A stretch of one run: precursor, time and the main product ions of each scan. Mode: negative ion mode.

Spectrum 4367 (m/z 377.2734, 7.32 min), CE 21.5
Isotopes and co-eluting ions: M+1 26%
54.0159 1
55.0669 2
71.0351 8
91.0921 2
118.1485 2
174.0416 2
377.2731 100

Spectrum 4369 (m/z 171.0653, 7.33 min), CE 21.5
109.0643 13
111.0807 12
127.0752 100
171.0651 40

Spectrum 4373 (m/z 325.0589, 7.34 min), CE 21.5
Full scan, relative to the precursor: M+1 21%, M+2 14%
85.8675 1
114.0426 1
162.0247 25
163.0323 15
262.3018 1
271.1047 2
279.2333 2
307.2223 1
325.0587 100

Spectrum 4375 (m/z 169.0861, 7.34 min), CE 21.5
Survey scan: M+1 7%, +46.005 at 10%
71.0487 7
83.0484 5
97.0645 7
125.0591 7
125.0958 100
164.9832 4
169.0860 40

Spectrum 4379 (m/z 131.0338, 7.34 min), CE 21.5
85.0645 12
87.0434 23
98.9379 7
99.9243 31
104.0295 4
113.9250 100
131.0337 12

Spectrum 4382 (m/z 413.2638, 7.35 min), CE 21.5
130.0524 4
146.0478 6
146.8392 3
147.0548 3
163.0325 35
172.9095 3
194.0148 49
222.9980 3
385.2680 21
413.2612 100

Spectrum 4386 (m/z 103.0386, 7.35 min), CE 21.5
57.0331 100
59.0488 24
99.9244 20
100.9247 64
103.0387 60

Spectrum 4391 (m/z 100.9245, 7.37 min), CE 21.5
99.9243 33
100.8971 1
100.9246 32
100.9321 100
100.9638 1

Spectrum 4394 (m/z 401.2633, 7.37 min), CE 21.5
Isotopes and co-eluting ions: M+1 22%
147.0554 2
162.0251 4
163.0325 26
283.7815 5
290.6890 2
340.1993 2
355.2266 5
373.2688 19
401.2629 100

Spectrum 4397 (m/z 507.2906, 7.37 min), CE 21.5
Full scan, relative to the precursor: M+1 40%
70.9162 22
70.9202 9
147.0556 4
179.0277 47
187.0873 10
195.0225 18
251.0476 6
255.2330 50
269.0618 6
507.2886 100

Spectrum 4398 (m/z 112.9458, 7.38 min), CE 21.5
68.9942 100

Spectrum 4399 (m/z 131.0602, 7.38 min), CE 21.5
70.0420 3
85.0645 8
87.0436 20
99.9244 24
113.9249 65
131.0603 100

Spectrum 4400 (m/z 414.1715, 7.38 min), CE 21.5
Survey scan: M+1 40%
70.8762 23
70.8805 17
99.9244 62
100.9320 18
115.9193 26
144.9225 45
163.0328 19
194.0151 22
195.0184 12
369.1736 100

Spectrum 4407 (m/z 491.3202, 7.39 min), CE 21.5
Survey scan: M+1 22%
193.9257 1
298.8653 2
323.1900 1
340.2203 1
361.1780 1
404.3403 1
491.3200 100

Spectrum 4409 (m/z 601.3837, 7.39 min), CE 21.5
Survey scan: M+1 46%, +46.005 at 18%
163.0325 100
601.3834 3

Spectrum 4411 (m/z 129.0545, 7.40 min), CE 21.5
76.9043 28
85.0280 77
99.8781 30
99.9243 100
101.0229 51
129.0542 54

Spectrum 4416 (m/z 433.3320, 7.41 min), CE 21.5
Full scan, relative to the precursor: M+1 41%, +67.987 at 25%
87.8718 3
99.0737 3
131.0466 3
177.2253 2
184.9631 2
212.7561 3
295.9809 3
319.9896 3
325.3615 3
433.3342 100

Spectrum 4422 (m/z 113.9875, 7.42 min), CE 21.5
68.9942 100
69.9976 81
97.9298 29
113.9876 15

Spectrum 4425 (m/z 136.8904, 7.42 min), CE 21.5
93.0331 19
119.0221 1
136.8905 100

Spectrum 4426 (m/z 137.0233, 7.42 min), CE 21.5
93.0332 100
99.8739 9
108.0203 9
137.0234 99

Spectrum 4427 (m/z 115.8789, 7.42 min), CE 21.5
99.9243 100

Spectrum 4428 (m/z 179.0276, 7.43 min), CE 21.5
59.0125 8
70.9690 10
70.9733 10
71.0123 7
134.8743 20
134.9866 32
146.0475 10
162.0256 10
162.8881 8
179.0275 100

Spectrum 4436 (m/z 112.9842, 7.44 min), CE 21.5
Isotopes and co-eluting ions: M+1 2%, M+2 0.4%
68.9942 100
112.9842 10

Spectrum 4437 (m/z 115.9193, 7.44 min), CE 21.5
70.8936 1
70.8977 2
99.9243 12
115.9193 100

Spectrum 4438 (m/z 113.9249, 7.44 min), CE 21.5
54.0071 1
68.9563 1
68.9943 30
69.9976 28
97.9299 9
113.9249 100

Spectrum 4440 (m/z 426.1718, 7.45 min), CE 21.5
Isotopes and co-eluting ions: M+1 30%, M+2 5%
99.9243 67
100.9321 18
115.9193 43
116.9273 3
144.9223 41
381.1736 100

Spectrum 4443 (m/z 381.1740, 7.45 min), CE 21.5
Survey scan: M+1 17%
99.9243 1
100.9331 1
115.9191 1
116.9272 7
163.0327 2
217.0439 1
337.1833 1
339.0744 4
369.1752 1
381.1738 100

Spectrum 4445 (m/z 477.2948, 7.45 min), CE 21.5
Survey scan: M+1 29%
69.0136 9
163.0325 100
477.2946 4

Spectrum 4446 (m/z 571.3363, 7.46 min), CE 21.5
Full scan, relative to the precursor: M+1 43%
79.0610 2
158.9745 2
163.0322 4
233.0880 5
233.1115 100
263.7266 2

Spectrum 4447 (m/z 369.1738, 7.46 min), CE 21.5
67.0310 1
100.9072 1
116.9271 6
233.1652 3
295.1813 3
369.1733 100

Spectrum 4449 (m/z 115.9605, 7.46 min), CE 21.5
99.9243 100

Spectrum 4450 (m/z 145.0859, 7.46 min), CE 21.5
83.0486 3
99.9242 8
100.9322 81
101.0593 2
101.9323 8
115.9193 100
116.9193 15
116.9271 5
145.0858 3

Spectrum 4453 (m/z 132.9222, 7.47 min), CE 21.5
100.9322 9
115.9194 100
116.9195 4
132.9222 18

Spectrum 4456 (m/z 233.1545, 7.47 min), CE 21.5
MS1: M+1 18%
83.0486 1
105.1200 1
159.0650 1
163.0315 1
191.9028 1
205.0433 1
233.1542 100

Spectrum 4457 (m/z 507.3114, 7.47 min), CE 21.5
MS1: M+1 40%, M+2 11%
70.9161 4
163.0334 1
179.0275 7
187.0873 1
195.0225 4
255.2328 10
327.1980 1
331.1918 4
489.3018 11
507.3107 100

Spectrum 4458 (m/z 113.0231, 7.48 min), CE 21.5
68.9942 100
69.0828 4

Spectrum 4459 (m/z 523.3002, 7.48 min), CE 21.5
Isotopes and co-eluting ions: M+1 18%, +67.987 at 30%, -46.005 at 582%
55.2524 5
59.3701 5
70.2828 47
163.0326 100
220.6480 5
400.0886 5
477.2932 21

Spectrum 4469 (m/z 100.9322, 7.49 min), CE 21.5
99.9243 27
100.8980 1
100.9246 24
100.9321 100
100.9631 1

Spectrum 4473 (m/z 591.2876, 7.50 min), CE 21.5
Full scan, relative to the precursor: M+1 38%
68.9942 11
112.9842 100

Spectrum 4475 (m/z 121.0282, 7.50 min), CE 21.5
68.9486 65
94.0284 5
96.1064 2
121.0282 100

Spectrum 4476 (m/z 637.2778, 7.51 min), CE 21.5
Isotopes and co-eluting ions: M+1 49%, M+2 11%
100.9322 15
115.9194 48
158.9744 100
163.0325 3

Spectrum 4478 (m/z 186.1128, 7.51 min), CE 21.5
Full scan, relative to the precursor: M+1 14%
71.0015 5
71.0056 10
97.0646 4
104.9890 3
125.0958 72
141.9035 3
142.0938 4
142.8968 11
158.8917 17
186.1127 100

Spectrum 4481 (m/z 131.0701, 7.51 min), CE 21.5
51.9006 4
85.0644 12
87.0437 28
89.9177 5
98.9374 4
99.9246 34
113.9249 100

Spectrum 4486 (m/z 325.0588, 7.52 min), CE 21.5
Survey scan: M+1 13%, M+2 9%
162.0030 1
162.0247 31
163.0322 16
197.8773 1
244.8002 1
307.2243 2
325.0589 100

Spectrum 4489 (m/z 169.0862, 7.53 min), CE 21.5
63.9570 3
71.0487 5
79.0267 3
79.0325 3
97.0646 7
125.0960 100
169.0862 43

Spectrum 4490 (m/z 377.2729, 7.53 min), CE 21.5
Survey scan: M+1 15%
69.0430 9
69.0472 16
310.9823 1
377.2731 100

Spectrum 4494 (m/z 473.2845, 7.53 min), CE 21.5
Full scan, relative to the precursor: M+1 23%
117.0259 7
163.0324 100
185.0999 7
192.8539 8
205.0435 33
215.0650 25
217.0439 35
259.0536 58
330.9659 9
473.2823 72

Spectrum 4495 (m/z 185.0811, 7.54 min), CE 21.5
70.9455 6
71.0020 18
71.0062 20
123.0801 7
125.0957 26
140.8987 56
141.0910 88
156.8938 100
185.0809 70

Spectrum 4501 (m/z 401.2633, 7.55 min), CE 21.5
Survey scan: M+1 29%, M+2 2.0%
147.0551 4
162.0240 2
163.0325 28
339.2812 1
355.2281 1
373.2685 18
401.2632 100

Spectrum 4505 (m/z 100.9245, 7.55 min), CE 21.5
99.9243 33
100.8963 1
100.9023 1
100.9246 27
100.9322 100
100.9650 1

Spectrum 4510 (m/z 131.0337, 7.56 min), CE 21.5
69.0034 30
69.0076 97
69.0332 5
76.0198 4
85.0645 17
87.0437 29
98.9382 5
99.9244 44
113.9249 100
131.0343 15

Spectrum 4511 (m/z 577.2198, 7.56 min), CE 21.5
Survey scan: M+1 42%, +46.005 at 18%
100.9322 4
112.9847 3
115.9193 19
163.0325 6
246.9636 100
246.9894 4
262.9604 3
332.3951 2
340.3358 2

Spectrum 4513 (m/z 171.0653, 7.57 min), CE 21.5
70.8789 44
99.0800 8
109.0643 17
127.0752 100
127.1117 10
134.0433 8
164.8407 8
171.0646 38

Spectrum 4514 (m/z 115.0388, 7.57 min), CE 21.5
68.9942 11
97.9299 8
99.9243 100

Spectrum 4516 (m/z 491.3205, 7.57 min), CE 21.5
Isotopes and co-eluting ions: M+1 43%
96.9585 1
163.0325 7
491.3200 100

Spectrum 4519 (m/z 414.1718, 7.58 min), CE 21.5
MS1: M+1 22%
99.9243 63
100.9322 15
115.9194 39
117.8517 3
144.9225 50
163.0325 6
194.0148 10
195.0172 4
369.1741 100
386.2700 6

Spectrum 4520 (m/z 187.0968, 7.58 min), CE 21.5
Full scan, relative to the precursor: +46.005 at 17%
99.9244 2
113.9251 3
125.0959 43
126.0989 4
142.8971 11
143.8976 13
158.8921 14
159.8931 21
169.0857 2
187.0968 100

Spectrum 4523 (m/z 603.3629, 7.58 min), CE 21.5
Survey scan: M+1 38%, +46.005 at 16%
163.0325 100
165.0282 2
603.3669 3

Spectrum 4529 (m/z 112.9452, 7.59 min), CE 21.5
68.9943 100

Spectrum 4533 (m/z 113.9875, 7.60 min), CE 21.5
68.9943 100
69.9976 86
97.9298 46
113.9876 20

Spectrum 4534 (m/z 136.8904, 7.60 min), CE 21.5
74.0363 1
93.0331 14
103.0387 1
116.8501 1
136.8905 100

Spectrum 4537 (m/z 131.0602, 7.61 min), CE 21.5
85.0644 7
87.0435 15
98.9375 4
99.9244 16
113.9249 69
131.0604 100

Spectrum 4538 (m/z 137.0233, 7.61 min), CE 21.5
93.0333 93
137.0234 100

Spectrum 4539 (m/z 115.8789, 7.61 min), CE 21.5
70.2965 12
99.9243 100

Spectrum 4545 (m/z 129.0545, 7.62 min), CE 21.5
70.0077 100
77.9522 9
84.9369 12
84.9832 9
85.0281 21
99.9242 35
101.0226 12
129.0546 9

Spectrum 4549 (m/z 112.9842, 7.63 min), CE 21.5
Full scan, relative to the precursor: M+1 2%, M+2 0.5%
68.9942 100
69.1664 5
112.9842 10

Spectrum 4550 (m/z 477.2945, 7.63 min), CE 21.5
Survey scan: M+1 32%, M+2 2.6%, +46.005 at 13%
163.0325 100
477.2938 4

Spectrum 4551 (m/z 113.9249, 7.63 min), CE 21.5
68.9942 24
69.9976 22
74.9034 1
97.9299 11
113.9249 100

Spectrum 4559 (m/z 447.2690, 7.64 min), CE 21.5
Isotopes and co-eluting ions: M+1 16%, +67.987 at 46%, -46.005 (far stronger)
93.0477 15
138.0275 16
250.1052 15
271.1106 19
308.0390 16
401.2643 100
415.1412 24
447.2703 47

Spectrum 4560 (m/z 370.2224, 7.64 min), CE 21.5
52.9722 7
99.9243 100
318.3131 6

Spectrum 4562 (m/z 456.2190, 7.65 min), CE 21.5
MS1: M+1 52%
71.0553 6
99.9244 100
144.1644 7
297.2962 7
389.1092 7
414.2759 7
446.0516 7

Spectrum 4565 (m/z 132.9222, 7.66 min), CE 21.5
69.0804 6
69.0846 5
100.9322 9
115.9194 100
116.9196 5
132.9222 18

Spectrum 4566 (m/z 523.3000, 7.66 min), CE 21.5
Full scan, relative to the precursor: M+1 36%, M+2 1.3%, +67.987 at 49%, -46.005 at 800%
71.0725 4
163.0325 100
477.2950 19

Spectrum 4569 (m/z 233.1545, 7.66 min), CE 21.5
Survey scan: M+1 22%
50.9142 1
64.9429 1
83.0490 1
159.0653 1
188.9420 1
218.9267 1
233.1543 100

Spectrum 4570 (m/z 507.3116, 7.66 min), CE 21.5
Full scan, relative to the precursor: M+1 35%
122.0477 1
163.0311 1
179.0278 1
255.2323 4
303.1964 1
327.1983 1
331.1914 4
393.2449 1
489.3016 14
507.3112 100

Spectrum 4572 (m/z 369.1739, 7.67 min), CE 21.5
70.9139 3
70.9179 4
77.0370 1
116.9272 6
126.8473 1
218.9677 1
233.1652 4
295.1811 6
325.1839 2
369.1730 100

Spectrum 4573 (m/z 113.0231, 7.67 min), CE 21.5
68.9942 100

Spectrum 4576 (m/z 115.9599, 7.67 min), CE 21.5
70.7325 10
99.9243 100
115.9608 7

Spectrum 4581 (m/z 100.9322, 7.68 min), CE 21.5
99.9243 26
100.8964 1
100.9024 1
100.9246 23
100.9321 100
100.9650 1

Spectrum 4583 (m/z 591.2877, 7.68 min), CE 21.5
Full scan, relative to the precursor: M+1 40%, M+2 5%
68.9493 8
68.9942 12
112.9842 100

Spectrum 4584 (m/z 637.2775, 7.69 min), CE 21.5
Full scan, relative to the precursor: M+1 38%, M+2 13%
100.9322 19
115.9194 45
158.9744 100

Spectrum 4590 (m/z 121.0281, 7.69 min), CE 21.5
84.0222 2
94.0284 4
121.0282 100

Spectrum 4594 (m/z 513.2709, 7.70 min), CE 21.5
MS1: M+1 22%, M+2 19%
125.0958 36
139.1119 9
163.0326 100
187.0963 15
243.1236 38
253.2195 11
257.1390 13
261.1351 33
269.2487 51
477.2957 24

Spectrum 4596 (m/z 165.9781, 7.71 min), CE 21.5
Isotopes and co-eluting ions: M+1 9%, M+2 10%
57.9745 1
69.0438 3
69.0480 2
134.0060 1
165.9780 100

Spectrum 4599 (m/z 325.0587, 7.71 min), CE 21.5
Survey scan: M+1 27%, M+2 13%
82.0893 1
161.0172 2
162.0246 28
163.0325 14
261.1147 2
285.2096 1
307.2257 1
325.0587 100

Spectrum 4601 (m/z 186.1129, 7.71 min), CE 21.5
53.9616 2
59.0123 3
70.9696 7
70.9739 6
115.9189 3
125.0960 67
127.9478 2
142.8969 19
158.8920 28
186.1127 100

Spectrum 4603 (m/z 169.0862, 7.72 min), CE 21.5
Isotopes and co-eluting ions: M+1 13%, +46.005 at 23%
71.0486 9
125.0594 10
125.0959 100
169.0860 38

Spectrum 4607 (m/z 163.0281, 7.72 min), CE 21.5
101.9229 19
116.9272 43
118.9230 100
118.9913 67
119.0488 78
134.8930 27
147.9321 15

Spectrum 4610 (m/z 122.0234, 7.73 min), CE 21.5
66.9135 6
94.0284 32
122.0236 100

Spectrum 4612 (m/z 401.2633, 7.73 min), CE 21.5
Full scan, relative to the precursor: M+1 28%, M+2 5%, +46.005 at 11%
70.8816 1
147.0554 5
162.0244 3
163.0325 31
339.2811 2
355.2279 1
373.2683 20
401.2632 100

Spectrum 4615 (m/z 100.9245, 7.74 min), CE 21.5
83.9294 2
100.9246 100

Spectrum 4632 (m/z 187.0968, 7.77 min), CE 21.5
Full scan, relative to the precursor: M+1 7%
113.9248 4
125.0959 46
141.1271 2
142.8967 13
143.0701 3
143.8978 13
158.8922 18
159.8927 21
169.0858 2
187.0968 100

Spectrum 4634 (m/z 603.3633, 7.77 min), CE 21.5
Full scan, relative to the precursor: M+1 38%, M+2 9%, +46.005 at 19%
163.0325 100
603.3640 4

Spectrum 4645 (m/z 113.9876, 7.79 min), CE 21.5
57.0332 4
68.9942 100
69.9976 82
97.9298 32
103.9543 3
113.9876 19

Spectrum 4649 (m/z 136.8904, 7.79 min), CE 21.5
93.0331 23
136.8905 100

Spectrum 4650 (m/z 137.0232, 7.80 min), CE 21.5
93.0331 100
108.0201 8
109.0277 9
137.0234 84

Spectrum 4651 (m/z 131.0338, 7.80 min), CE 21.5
85.0642 11
87.0436 29
98.9377 6
99.9245 42
113.0225 6
113.9249 100
131.0340 13

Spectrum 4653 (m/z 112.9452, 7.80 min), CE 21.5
68.9942 100
69.3246 3

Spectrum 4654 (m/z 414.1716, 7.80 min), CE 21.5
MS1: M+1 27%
99.9243 52
100.9323 14
115.9195 26
144.9223 38
194.0148 30
195.0164 13
313.0751 11
369.1736 100

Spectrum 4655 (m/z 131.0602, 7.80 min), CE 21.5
51.0749 3
85.0643 10
87.0435 20
98.9376 7
99.9242 24
113.9249 67
131.0604 100

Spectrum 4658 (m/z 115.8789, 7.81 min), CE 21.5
99.9244 100
115.8819 6

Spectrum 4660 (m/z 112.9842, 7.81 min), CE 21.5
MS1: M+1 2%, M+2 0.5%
68.9943 100
112.9842 10

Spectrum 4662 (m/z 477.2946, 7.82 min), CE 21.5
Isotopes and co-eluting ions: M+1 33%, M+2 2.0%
163.0325 100
477.2940 4

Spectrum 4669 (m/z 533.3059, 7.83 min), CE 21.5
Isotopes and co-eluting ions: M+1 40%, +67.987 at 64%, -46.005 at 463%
70.0539 100
70.0581 21
163.0325 31
195.2097 12
208.1778 11
281.2475 16
487.2992 64

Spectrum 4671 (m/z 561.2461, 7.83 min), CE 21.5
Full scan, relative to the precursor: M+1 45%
100.9320 17
104.9992 5
112.9840 7
115.9194 31
158.9745 100
163.0325 47
174.1332 5
210.0140 5

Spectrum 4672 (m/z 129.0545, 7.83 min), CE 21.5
75.9293 23
84.9834 26
85.0280 96
99.9242 100
129.0546 28

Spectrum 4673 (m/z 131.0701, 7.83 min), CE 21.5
85.0284 6
85.0644 14
87.0436 40
98.9378 6
99.9243 42
113.9248 100
131.0699 29

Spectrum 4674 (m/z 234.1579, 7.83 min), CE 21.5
50.9327 3
62.0896 3
159.0844 4
234.1578 100

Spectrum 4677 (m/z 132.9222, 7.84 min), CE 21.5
71.0706 2
100.9323 6
115.9194 100
116.9197 4
132.9222 20

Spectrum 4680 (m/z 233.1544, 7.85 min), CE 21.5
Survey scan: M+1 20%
69.0770 6
69.0813 11
83.0488 2
159.0650 1
183.8660 1
188.9422 1
233.1543 100

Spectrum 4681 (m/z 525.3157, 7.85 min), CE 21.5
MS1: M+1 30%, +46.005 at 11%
70.9147 3
70.9189 2
162.0244 6
163.0325 100
243.0957 2
253.2174 7
271.0910 18

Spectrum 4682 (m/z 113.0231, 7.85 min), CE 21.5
68.9942 100
69.0829 4

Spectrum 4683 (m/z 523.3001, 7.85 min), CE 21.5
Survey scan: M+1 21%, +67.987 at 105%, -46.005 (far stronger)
78.0499 17
136.1114 19
163.0325 100
204.0419 18

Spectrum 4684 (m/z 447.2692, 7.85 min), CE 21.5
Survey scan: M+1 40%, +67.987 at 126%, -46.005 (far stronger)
68.9795 100
68.9838 98
163.0334 10
164.8262 7
401.2630 78

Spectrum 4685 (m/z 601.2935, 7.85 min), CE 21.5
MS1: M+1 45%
68.9942 8
112.9843 72
163.0326 100

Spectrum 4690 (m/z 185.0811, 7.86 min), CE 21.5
96.8931 7
97.0647 8
123.0802 9
125.0959 17
140.8663 9
140.8987 57
141.0909 88
156.8937 100
167.0704 9
185.0812 74

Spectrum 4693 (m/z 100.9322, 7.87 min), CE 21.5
99.9244 28
100.8982 1
100.9246 27
100.9321 100
100.9630 1

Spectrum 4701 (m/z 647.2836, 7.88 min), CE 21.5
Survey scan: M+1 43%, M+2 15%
52.9891 6
70.9710 23
100.9323 20
115.9194 54
155.1739 6
158.9744 100
163.0331 14
381.0701 6
391.8242 6
423.3770 6

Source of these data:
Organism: Solanum lycopersicum
Mass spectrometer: Thermo Q Exactive Plus Orbitrap
Preparation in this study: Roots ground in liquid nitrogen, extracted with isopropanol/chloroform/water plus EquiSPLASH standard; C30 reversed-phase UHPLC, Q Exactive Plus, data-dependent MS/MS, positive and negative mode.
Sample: extract: isopropanol/chloroform/methanol lipid extraction; strain: Moneymaker; method: C30 reversed phase, negative mode; treatment: control (no waterlogging); material: roots
Project: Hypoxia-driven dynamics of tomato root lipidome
